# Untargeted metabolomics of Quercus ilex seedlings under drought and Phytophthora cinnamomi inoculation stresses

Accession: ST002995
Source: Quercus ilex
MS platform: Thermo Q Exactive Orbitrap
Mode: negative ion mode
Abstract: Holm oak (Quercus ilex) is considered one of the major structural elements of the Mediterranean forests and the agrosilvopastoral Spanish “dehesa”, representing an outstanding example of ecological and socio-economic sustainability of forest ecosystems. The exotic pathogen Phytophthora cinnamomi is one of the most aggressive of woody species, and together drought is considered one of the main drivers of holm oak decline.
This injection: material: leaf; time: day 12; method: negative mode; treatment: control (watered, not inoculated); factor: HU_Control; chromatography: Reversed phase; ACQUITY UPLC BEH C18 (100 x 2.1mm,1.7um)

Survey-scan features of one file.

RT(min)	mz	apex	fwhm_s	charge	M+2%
4.21	827.1227	1.5e6	3	1	10
4.21	822.0996	9.8e5	3	2	-
4.21	797.1333	7.6e5	2	1	-
4.21	467.0357	1.2e6	3	2	-
4.21	417.1399	9.5e5	2	1	-
4.21	571.2027	8.0e5	3	1	-
4.22	447.1142	1.1e6	3	1	-
4.23	503.1901	1.2e6	3	1	-
4.23	392.0382	9.1e5	3	2	-
4.23	519.2053	9.2e5	3	1	-
4.24	541.1689	1.2e6	3	1	-
4.24	511.1790	9.3e5	3	1	-
4.24	647.1978	4.7e6	3	1	8
4.24	539.1400	1.6e6	3	1	-
4.24	177.0191	9.2e5	3	-	-
4.25	579.1503	4.7e6	3	1	8
4.25	179.0349	4.2e6	3	1	-
4.25	385.0562	1.0e6	3	1	-
4.25	319.0456	9.2e5	3	1	-
4.26	425.1451	2.2e6	3	1	-
4.26	523.1663	1.7e6	2	1	-
4.26	175.0974	1.3e6	3	1	-
4.26	298.0929	1.2e6	3	1	-
4.26	677.2079	9.8e5	3	1	-
4.26	449.1087	4.2e6	3	1	-
4.27	495.1143	1.5e6	3	1	-
4.28	142.9749	1.0e6	134	-	-
4.28	535.0854	1.0e6	3	1	-
4.28	409.0596	2.6e6	3	1	-
4.28	112.9817	2.3e6	4	-	-
4.29	113.9887	6.6e6	6	-	-
4.29	391.1244	4.8e6	2	1	3
4.29	78.9590	2.4e6	3	-	-
4.29	101.0242	8.8e5	267	-	-
4.30	325.0925	6.4e6	3	1	2
4.30	483.1141	3.8e6	3	1	5
4.30	175.0610	2.0e6	3	1	-
4.30	453.0673	1.8e6	3	1	-
4.30	453.1188	1.2e6	3	1	-
4.30	243.0483	9.2e5	3	-	-
4.30	143.0348	8.7e5	4	-	-
4.30	112.9817	2.6e6	5	-	-
4.30	501.1825	2.4e6	3	1	-
4.31	686.0647	1.6e6	3	2	-
4.31	423.0695	1.2e6	3	1	-
4.31	499.0647	1.6e6	2	1	-
4.32	729.1452	4.6e6	3	1	14
4.32	417.1400	4.1e6	2	1	-
4.32	395.1919	7.1e6	3	1	3
4.32	384.1449	1.1e6	3	1	-
4.33	415.1243	3.1e6	3	1	-
4.33	677.2081	1.2e6	3	1	-
4.34	538.0553	1.6e6	3	2	-
4.34	429.1034	9.1e5	3	1	-
4.34	355.1031	3.9e6	3	1	3
4.35	451.2183	6.2e6	3	1	4
4.35	576.0530	8.6e5	3	2	-
4.36	347.0768	4.7e6	3	1	-
4.36	445.0772	1.1e6	3	1	-
4.36	508.1004	1.2e6	3	2	-
4.36	597.1062	9.2e5	4	2	-
4.37	593.1296	2.5e6	3	1	9
4.37	223.0456	8.3e5	3	-	-
4.38	523.1662	2.9e6	2	1	6
4.38	112.9818	2.7e6	6	-	-
4.38	652.1324	1.1e6	3	2	-
4.38	78.9589	2.6e6	8	-	-
4.38	437.1085	8.9e5	3	1	-
4.38	689.1503	8.0e5	3	1	-
4.39	469.0045	1.8e6	3	1	-
4.39	503.1762	1.2e6	2	1	-
4.40	407.0979	1.3e6	3	1	-
4.40	357.1187	1.0e6	2	1	-
4.40	419.0980	8.5e5	4	1	-
4.41	113.9887	6.5e6	3	-	-
4.41	623.1403	1.6e6	3	1	-
4.41	493.1537	1.2e6	3	1	-
4.41	645.1220	4.2e6	3	1	9
4.41	112.9816	2.8e6	7	-	-
4.41	341.1236	2.4e6	3	1	-
4.41	691.1276	2.3e6	3	1	10
4.41	613.1114	2.0e6	3	1	30
4.41	477.1376	1.3e6	3	1	-
4.42	300.1085	3.4e6	2	1	-
4.42	575.1188	1.4e6	3	-	-
4.42	413.1659	1.0e6	3	1	-
4.42	599.1151	8.0e5	3	1	-
4.42	491.1224	7.5e5	3	1	-
4.42	576.1264	3.3e6	3	2	-
4.42	323.1343	9.8e5	3	-	-
4.42	436.0878	8.4e5	2	1	-
4.43	393.1763	1.9e6	3	1	-
4.43	525.2179	1.3e6	3	1	-
4.43	979.2292	8.5e5	2	1	-
4.43	471.1503	2.3e6	3	1	6
4.43	459.1505	1.6e6	3	1	-
4.44	499.0646	5.1e6	3	1	5
4.44	319.0819	4.1e6	3	1	-
4.44	423.0694	2.2e6	3	1	-
4.44	469.0748	2.0e6	3	1	-
4.44	515.0798	1.7e6	2	1	-
4.44	803.1825	9.5e5	2	1	-
4.44	521.0461	8.1e5	3	1	-
4.45	337.0926	2.6e6	3	1	-
4.45	563.1766	8.4e5	2	1	-
4.45	113.9887	6.5e6	3	-	-
4.45	327.0515	1.7e6	3	1	-
4.45	361.1051	1.6e6	2	1	34
4.45	663.0621	1.5e6	3	2	-
4.45	259.0585	1.2e6	3	-	-
4.45	399.0717	1.1e6	3	1	21
4.45	487.2182	9.0e5	2	1	-
4.45	96.9600	8.8e5	50	-	-
4.46	541.0253	6.0e6	3	2	-
4.46	439.1217	2.6e6	3	1	-
4.46	423.1059	2.3e6	3	1	-
4.46	333.1187	1.5e6	3	1	-
4.46	541.1922	1.5e6	2	1	-
4.46	215.0349	1.4e6	3	1	-
4.46	229.0690	1.4e6	3	1	-
4.46	593.1299	1.3e6	3	1	-
4.46	168.9892	8.9e5	4	-	-
4.46	323.0323	3.7e6	3	1	31
4.46	217.0503	1.4e6	3	1	-
4.46	571.2025	1.0e6	3	1	-
4.46	337.0563	9.6e5	3	1	-
4.46	369.0378	8.3e5	2	1	29
4.46	437.0254	7.8e5	3	1	35
4.47	429.1034	3.0e6	2	1	-
4.47	327.0717	2.4e6	2	1	-
4.47	391.1009	1.8e6	3	1	-
4.47	407.1167	9.5e5	3	1	-
4.47	466.0279	8.7e5	3	2	-
4.47	361.1118	9.9e5	2	1	-
4.48	439.1605	9.0e5	3	1	-
4.48	551.0385	3.8e6	3	2	-
4.48	467.1189	2.3e6	2	1	-
4.48	165.0191	2.2e6	6	1	-
4.48	113.5549	8.4e5	2	-	-
4.49	387.1294	2.0e6	3	1	-
4.49	403.1604	1.1e6	3	1	-
4.49	477.0670	3.3e6	4	1	7
4.49	583.1639	1.3e6	3	1	-
4.49	485.1872	1.3e6	2	1	-
4.49	599.1799	1.1e6	2	1	-
4.49	539.1764	9.9e5	3	1	-
4.49	419.1555	9.3e5	3	1	27
4.49	179.0348	7.5e5	3	-	-
4.50	113.9887	6.8e6	3	-	-
4.50	112.9818	2.5e6	6	-	-
4.50	325.0480	1.7e6	3	1	33
4.50	503.1765	1.6e6	3	1	-
4.50	469.1710	9.8e5	3	1	28
4.51	403.0642	6.1e6	3	1	3
4.51	335.0769	5.9e6	3	1	3
4.51	387.0483	3.9e6	2	1	-
4.51	357.0588	2.7e6	3	1	-
4.51	435.1292	1.3e6	3	1	-
4.51	453.1030	1.0e6	3	1	-
4.51	287.0559	8.4e5	3	1	30
4.51	468.0435	9.8e5	3	2	-
4.52	113.9887	6.5e6	2	-	-
4.52	447.1505	7.2e6	2	1	4
4.52	543.1925	5.2e6	3	1	6
4.52	363.1657	1.4e6	3	1	-
4.52	611.0673	1.2e6	3	2	-
4.52	159.0661	1.0e6	3	-	-
4.52	411.1869	8.7e5	3	1	-
4.54	429.1398	2.1e6	3	1	-
4.54	541.1921	1.8e6	2	1	-
4.54	303.0871	1.8e6	2	1	-
4.54	315.1083	1.7e6	3	1	-
4.54	431.1191	1.4e6	3	1	-
4.54	289.1655	8.4e5	3	-	-
4.54	499.1607	1.3e6	4	1	-
4.54	501.1750	1.2e6	2	1	-
4.54	508.1003	9.5e5	3	2	-
4.54	112.4195	8.2e5	8	-	-
4.55	517.1895	1.9e6	3	1	-
4.55	323.0324	2.2e6	3	1	29
4.55	341.1237	1.8e6	3	1	-
4.55	177.0191	7.6e5	3	-	-
4.56	116.9284	7.0e6	36	-	-
4.56	78.9589	2.9e6	7	-	-
4.56	425.0146	1.1e6	3	1	-
4.56	437.0253	9.3e5	3	1	31
4.56	407.1167	8.2e5	3	1	-
4.57	467.2131	2.4e6	3	1	-
4.57	391.1009	1.3e6	3	1	-
4.57	363.1194	1.3e6	3	1	-
4.57	361.1113	1.2e6	3	1	-
4.57	509.2232	1.2e6	3	1	-
4.58	547.0854	2.9e6	3	1	7
4.58	517.0956	2.4e6	3	1	-
4.58	351.1293	2.0e6	2	1	-
4.58	189.0767	1.8e6	3	1	-
4.58	325.0926	1.3e6	3	1	-
4.58	563.1013	1.2e6	3	1	-
4.58	387.1055	7.8e5	2	-	-
4.58	533.1871	2.7e6	2	1	-
